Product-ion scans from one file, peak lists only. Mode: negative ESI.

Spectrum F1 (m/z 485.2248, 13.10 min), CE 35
mass/charge | abundance
--- | ---
380.1134 | 10
387.0386 | 13
427.2601 | 999
428.2637 | 195

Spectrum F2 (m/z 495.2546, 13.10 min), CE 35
mass/charge | abundance
--- | ---
427.2600 | 999
428.2639 | 163
449.2444 | 28

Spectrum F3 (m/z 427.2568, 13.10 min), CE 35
mass/charge | abundance
--- | ---
149.0933 | 349
237.1541 | 999
325.2146 | 402
339.1950 | 252
359.1666 | 328
359.9016 | 148
381.1501 | 169
381.2607 | 186
383.0403 | 523
383.2254 | 545

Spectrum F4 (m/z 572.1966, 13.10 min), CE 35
mass/charge | abundance
--- | ---
439.1703 | 123
440.1734 | 24
454.1586 | 79
482.1923 | 999
483.1630 | 19
483.1963 | 147
514.1519 | 33
515.1530 | 59
527.1939 | 552
528.1973 | 118

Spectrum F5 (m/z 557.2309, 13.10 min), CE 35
mass/charge | abundance
--- | ---
511.2201 | 999
512.2237 | 169
519.1627 | 10
521.1621 | 12

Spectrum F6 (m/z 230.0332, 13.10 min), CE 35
mass/charge | abundance
--- | ---
79.9631 | 609
80.9711 | 161
96.9675 | 32
98.9635 | 32
150.0685 | 999
151.0528 | 32
151.0720 | 62
162.0367 | 26
184.9661 | 23
185.9004 | 28

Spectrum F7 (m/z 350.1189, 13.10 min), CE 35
mass/charge | abundance
--- | ---
113.0323 | 866
131.0446 | 75
174.0698 | 74
175.0387 | 999
193.0510 | 226
252.0661 | 49
271.1054 | 71
307.0770 | 742
308.0804 | 79
332.1063 | 68

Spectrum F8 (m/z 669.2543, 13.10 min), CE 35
mass/charge | abundance
--- | ---
229.0689 | 215
273.0954 | 140
317.1213 | 474
405.1735 | 322
471.2440 | 166
493.2261 | 308
600.7480 | 94
609.2367 | 999
610.2401 | 175
651.2475 | 442

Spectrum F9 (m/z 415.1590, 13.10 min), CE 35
mass/charge | abundance
--- | ---
239.0899 | 13
284.0406 | 10
347.1706 | 999
348.1739 | 157
358.0539 | 16

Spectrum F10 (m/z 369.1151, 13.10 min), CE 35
mass/charge | abundance
--- | ---
113.0322 | 999
175.0385 | 822
193.0661 | 587
228.0158 | 148
230.0316 | 112
300.9593 | 222
301.0861 | 113
309.1252 | 97
323.0355 | 116
351.1029 | 118

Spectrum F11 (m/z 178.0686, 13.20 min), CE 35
mass/charge | abundance
--- | ---
134.0829 | 999
135.0208 | 32
135.1079 | 22

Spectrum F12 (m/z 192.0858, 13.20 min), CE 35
mass/charge | abundance
--- | ---
148.0401 | 999
149.0245 | 78
177.0499 | 11

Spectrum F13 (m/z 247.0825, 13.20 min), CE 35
mass/charge | abundance
--- | ---
87.0447 | 49
111.0084 | 53
123.0447 | 100
129.0553 | 112
157.0502 | 999
158.0536 | 60
159.0295 | 52
188.9860 | 129
203.0016 | 102
229.0716 | 37

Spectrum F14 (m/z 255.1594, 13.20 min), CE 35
mass/charge | abundance
--- | ---
127.0632 | 104
128.0474 | 13
145.0754 | 999
146.0789 | 49
176.0520 | 15
219.8663 | 21
237.1470 | 90

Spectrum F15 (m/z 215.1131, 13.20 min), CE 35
mass/charge | abundance
--- | ---
111.0920 | 23
125.8851 | 29
153.1066 | 252
154.1101 | 18
155.0861 | 94
169.1031 | 14
171.1188 | 999
172.1224 | 70
197.1007 | 106
198.0363 | 11

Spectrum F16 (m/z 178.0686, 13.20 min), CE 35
mass/charge | abundance
--- | ---
134.0535 | 999
134.0577 | 159

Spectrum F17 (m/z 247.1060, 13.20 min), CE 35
mass/charge | abundance
--- | ---
87.0533 | 50
111.0192 | 46
123.0567 | 40
129.0678 | 117
157.0653 | 999
158.0689 | 68
159.0449 | 54
173.0619 | 18
203.0213 | 48
229.0935 | 35

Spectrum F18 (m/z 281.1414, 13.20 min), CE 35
mass/charge | abundance
--- | ---
109.0512 | 11
124.0193 | 13
127.0635 | 111
128.0476 | 23
145.0757 | 999
146.0792 | 40
263.1289 | 160
264.1324 | 15

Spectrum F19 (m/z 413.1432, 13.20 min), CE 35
mass/charge | abundance
--- | ---
194.0274 | 12
345.1549 | 999
346.1582 | 150
367.0339 | 27

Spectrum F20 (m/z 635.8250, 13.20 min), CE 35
mass/charge | abundance
--- | ---
399.2353 | 583
429.2461 | 999
430.2494 | 204
459.2563 | 727
538.7181 | 399
611.8124 | 353
612.3143 | 195
620.8177 | 584
621.3192 | 353
626.8178 | 394

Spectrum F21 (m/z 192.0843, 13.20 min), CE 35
mass/charge | abundance
--- | ---
109.0389 | 22
113.0343 | 16
148.0899 | 999
149.0935 | 58
177.0593 | 26

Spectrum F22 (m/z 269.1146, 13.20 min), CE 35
mass/charge | abundance
--- | ---
145.0978 | 14
155.0458 | 13
166.0868 | 20
190.0506 | 25
210.0768 | 999
210.9680 | 39
211.0803 | 92
224.9833 | 13
225.1239 | 12
226.0296 | 13

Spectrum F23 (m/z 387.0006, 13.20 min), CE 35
mass/charge | abundance
--- | ---
188.9858 | 215
210.9677 | 303
281.9723 | 19
307.0432 | 999
308.0467 | 86
312.0509 | 18
318.8709 | 31
326.9788 | 24
350.0881 | 29
368.9896 | 30

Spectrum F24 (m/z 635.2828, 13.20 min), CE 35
mass/charge | abundance
--- | ---
345.1547 | 51
350.0874 | 999
351.0908 | 122
364.1032 | 61
390.1186 | 156
391.1225 | 26
449.1921 | 593
450.1954 | 92
493.1821 | 106
530.1671 | 90

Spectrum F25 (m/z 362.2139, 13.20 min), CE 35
mass/charge | abundance
--- | ---
113.0322 | 541
117.0275 | 202
157.0263 | 159
175.0386 | 249
186.1647 | 316
193.0509 | 164
286.1904 | 110
302.1867 | 560
344.2010 | 999
345.2046 | 100

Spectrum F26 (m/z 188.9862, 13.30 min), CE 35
mass/charge | abundance
--- | ---
79.9009 | 12
79.9635 | 15
80.9477 | 64
109.0627 | 999
109.9834 | 37

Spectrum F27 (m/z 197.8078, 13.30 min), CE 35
mass/charge | abundance
--- | ---
109.0653 | 203
127.0508 | 192
135.9015 | 278
151.0607 | 215
152.8942 | 155
153.0554 | 999
153.0917 | 515
154.0610 | 196
160.8416 | 166
162.8388 | 371

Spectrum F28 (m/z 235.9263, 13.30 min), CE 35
mass/charge | abundance
--- | ---
88.0387 | 464
101.9390 | 999
116.9262 | 403
147.0418 | 241
164.0678 | 101
192.0982 | 113
192.9547 | 261
192.9659 | 133
194.0774 | 407
194.0888 | 224

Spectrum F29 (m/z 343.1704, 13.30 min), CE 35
mass/charge | abundance
--- | ---
113.0327 | 596
162.8522 | 292
167.1212 | 147
175.0390 | 278
193.0514 | 999
253.0005 | 592
284.0786 | 142
297.1290 | 140
300.0596 | 465
325.1570 | 438

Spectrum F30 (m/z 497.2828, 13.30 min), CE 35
mass/charge | abundance
--- | ---
175.0376 | 121
319.2179 | 249
388.9037 | 430
418.1186 | 282
421.2594 | 182
432.9654 | 154
437.2554 | 751
438.2588 | 173
479.2697 | 999
480.2747 | 149
